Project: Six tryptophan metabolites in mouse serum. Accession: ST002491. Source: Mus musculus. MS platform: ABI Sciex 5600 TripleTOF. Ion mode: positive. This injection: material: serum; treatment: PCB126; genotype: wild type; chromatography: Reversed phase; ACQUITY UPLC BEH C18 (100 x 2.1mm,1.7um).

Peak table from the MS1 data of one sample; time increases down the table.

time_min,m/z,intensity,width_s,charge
9.39,402.2168,3.0e2,45,-
9.39,371.3150,2.6e2,14,-
9.39,416.2386,2.4e2,12,-
9.39,299.1119,2.2e2,12,-
9.39,365.1945,2.1e2,21,-
9.39,116.0702,1.8e2,29,-
9.39,108.9605,1.5e2,21,-
9.43,683.4572,1.7e3,24,-
9.43,598.4211,8.6e2,19,-
9.43,571.3922,7.2e2,12,-
9.43,412.2902,6.5e2,45,-
9.43,558.4210,6.4e2,95,-
9.43,702.4946,5.9e2,12,-
9.43,507.3168,5.5e2,17,-
9.43,316.1815,5.2e2,152,-
9.43,595.4025,4.7e2,14,-
9.43,369.1930,4.5e2,21,-
9.43,84.9596,4.2e2,178,-
9.43,536.2637,4.2e2,14,-
9.43,613.4059,3.7e2,31,-
9.43,237.1480,3.6e2,33,-
9.43,115.9632,3.3e2,62,-
9.43,145.9295,3.2e2,162,-
9.43,443.2583,3.1e2,24,-
9.43,77.9981,2.5e2,57,-
9.43,293.8548,2.5e2,19,-
9.43,829.5474,2.4e2,26,-
9.43,239.0856,2.4e2,17,-
9.43,235.1600,2.4e2,21,-
9.43,137.9636,2.3e2,14,-
9.43,244.1237,2.2e2,33,-
9.43,84.9944,1.8e2,21,-
9.47,303.8850,2.0e2,12,-
9.47,620.3712,1.5e2,17,-
9.54,217.1051,4.8e2,143,-
9.54,388.2399,4.7e2,57,-
9.54,589.3516,4.4e2,14,-
9.54,564.3784,4.3e2,26,-
9.54,527.3653,3.2e2,33,-
9.54,308.2106,2.5e2,21,-
9.54,357.2246,2.4e2,19,-
9.54,493.8637,2.3e2,36,-
9.54,344.1767,2.2e2,21,-
9.54,194.1178,2.2e2,26,-
9.54,545.3274,1.8e2,12,-
9.58,243.1592,2.0e3,7,-
9.58,261.1695,1.6e3,12,-
9.58,243.1202,1.2e3,402,-
9.58,437.2765,8.3e2,12,-
9.58,360.2086,7.4e2,10,-
9.58,470.3319,6.9e2,90,-
9.58,626.4189,6.8e2,14,-
9.58,561.3613,5.8e2,10,-
9.58,801.5558,5.5e2,36,-
9.58,757.5306,5.4e2,26,-
9.58,531.3155,5.4e2,21,-
9.58,249.1730,4.7e2,24,-
9.58,537.3643,4.5e2,21,-
9.58,372.2111,4.5e2,19,-
9.58,799.5442,3.7e2,10,-
9.58,674.5067,3.5e2,36,-
9.58,324.2381,3.5e2,43,-
9.58,345.1842,3.4e2,36,-
9.58,125.9854,3.2e2,59,-
9.58,645.4620,3.1e2,24,-
9.58,556.4041,3.1e2,38,-
9.58,142.9640,3.0e2,86,-
9.58,114.9706,2.9e2,150,-
9.58,309.1314,2.9e2,17,-
9.58,664.4332,2.7e2,14,-
9.58,225.1481,2.6e2,12,-
9.58,446.2789,2.5e2,14,-
9.58,171.9920,2.3e2,50,-
9.58,85.9409,2.0e2,24,-
9.58,773.5604,1.8e2,14,-
9.58,61.0072,1.7e2,50,-
9.62,601.4390,6.5e2,36,-
9.62,294.1950,5.5e2,24,-
9.62,263.1257,5.2e2,7,-
9.62,461.2712,5.0e2,26,-
9.62,637.4522,4.9e2,36,-
9.62,707.4554,4.5e2,45,-
9.62,513.3522,4.4e2,62,-
9.62,159.9639,4.3e2,173,-
9.62,429.2464,4.2e2,128,-
9.62,485.3562,4.2e2,48,-
9.62,424.2929,4.1e2,57,-
9.62,559.4227,3.6e2,62,-
9.62,647.3988,3.4e2,43,-
9.62,460.2565,3.2e2,29,-
9.62,366.2487,3.0e2,19,-
9.62,496.3182,3.0e2,50,-
9.62,622.4226,2.8e2,43,-
9.62,109.9438,2.8e2,19,-
9.62,415.1929,2.7e2,62,-
9.66,657.4354,2.4e2,33,-
9.74,243.1593,2.0e3,14,-
9.74,451.2924,3.4e2,19,-
9.78,217.1433,1.7e3,12,-
9.78,181.1220,1.2e3,7,-
9.78,384.2952,6.8e2,33,-
9.78,697.4722,6.4e2,38,-
9.78,643.4492,6.0e2,24,-
9.78,281.1391,5.8e2,17,-
9.78,510.3337,5.8e2,21,-
9.78,241.1410,5.5e2,21,-
9.78,595.3685,5.0e2,21,-
9.78,456.3154,4.5e2,14,-
9.78,223.1327,4.3e2,33,-
9.78,372.2040,4.2e2,24,-
9.78,275.1644,4.1e2,24,-
9.78,729.4933,3.9e2,21,-
9.78,319.2118,3.9e2,40,-
9.78,314.1647,3.2e2,62,-
9.78,267.1564,3.2e2,10,-
9.78,60.0442,3.0e2,178,-
9.78,715.4738,3.0e2,29,-
9.78,253.1786,2.9e2,24,-
9.78,279.1584,2.8e2,48,-
9.78,128.9688,2.7e2,26,-
9.78,336.1300,2.3e2,14,-
9.78,154.9660,2.2e2,45,-
9.78,337.1645,2.2e2,26,-
9.82,509.3333,7.5e2,36,-
9.82,82.9964,5.6e2,285,-
9.82,193.1234,4.6e2,21,-
9.82,71.9289,4.2e2,116,-
9.82,382.2801,4.2e2,78,-
9.82,173.0782,4.1e2,50,-
9.82,72.9367,4.0e2,102,-
9.82,279.0930,4.0e2,21,-
9.82,299.1831,3.9e2,45,-
9.82,98.9610,3.9e2,178,-
9.82,583.3691,3.6e2,88,-
9.82,327.1406,3.3e2,31,-
9.82,81.9370,3.0e2,178,-
9.82,473.2367,3.0e2,33,-
9.82,555.3688,2.7e2,21,-
9.82,145.9537,2.5e2,31,-
9.82,257.0993,2.5e2,24,-
9.82,61.0394,2.3e2,86,-
9.82,100.9562,2.1e2,86,-
9.86,931.9715,4.6e2,10,-
9.86,702.4987,3.0e2,36,-
9.86,427.3122,2.3e2,24,-
9.94,299.1117,7.1e2,10,-
9.94,390.2542,5.5e2,29,-
9.94,531.3165,4.8e2,17,-
9.94,251.1250,4.7e2,21,-
9.94,543.3955,4.4e2,45,-
9.94,561.3287,3.9e2,24,-
9.94,369.1946,3.0e2,31,-
9.94,185.1153,2.7e2,24,-
9.94,402.2183,2.5e2,31,-
9.94,587.4175,2.4e2,14,-
9.98,112.9555,1.5e3,185,-
9.98,484.3524,1.1e3,249,-
9.98,655.4624,9.7e2,12,1
9.98,672.4540,6.9e2,12,-
9.98,73.0281,6.1e2,10,-
9.98,289.2010,6.0e2,12,-
9.98,128.9507,5.4e2,33,-
9.98,498.3639,5.1e2,52,-
9.98,481.3010,5.0e2,67,-
9.98,385.2195,4.7e2,112,-
9.98,616.4646,4.6e2,29,-
9.98,613.4101,4.6e2,10,-
9.98,245.0999,4.3e2,26,-
9.98,506.3369,4.0e2,45,-
9.98,382.2445,4.0e2,7,-
9.98,772.5129,3.9e2,26,-
9.98,476.2918,3.7e2,43,-
9.98,589.3553,3.5e2,29,-
9.98,730.4933,3.5e2,26,-
9.98,435.2950,3.2e2,43,-
9.98,347.2100,3.0e2,14,-
9.98,231.1589,2.9e2,14,-
9.98,500.3422,2.7e2,10,-
10.02,426.3092,1.0e3,100,-
10.02,122.0961,6.4e2,114,-
10.02,659.4804,5.8e2,14,-
10.02,521.3692,5.7e2,33,-
10.02,338.2197,5.5e2,145,-
10.02,629.4334,5.4e2,50,-
10.02,451.2903,5.4e2,7,-
10.02,640.4364,5.0e2,17,-
10.02,482.3323,4.2e2,36,-
10.02,758.5266,4.2e2,38,-
10.02,713.5035,4.0e2,12,-
10.02,555.3751,3.9e2,14,-
10.02,595.4066,3.7e2,31,-
10.02,650.4171,3.6e2,26,-
10.02,683.4221,3.3e2,19,-
10.02,379.2337,3.0e2,26,-
10.02,598.4234,2.8e2,26,-
10.02,229.1433,2.6e2,31,-
10.02,303.8836,2.2e2,26,-
10.02,534.3337,1.9e2,14,-
10.02,415.1935,1.8e2,12,-
10.06,373.1853,4.3e2,50,-
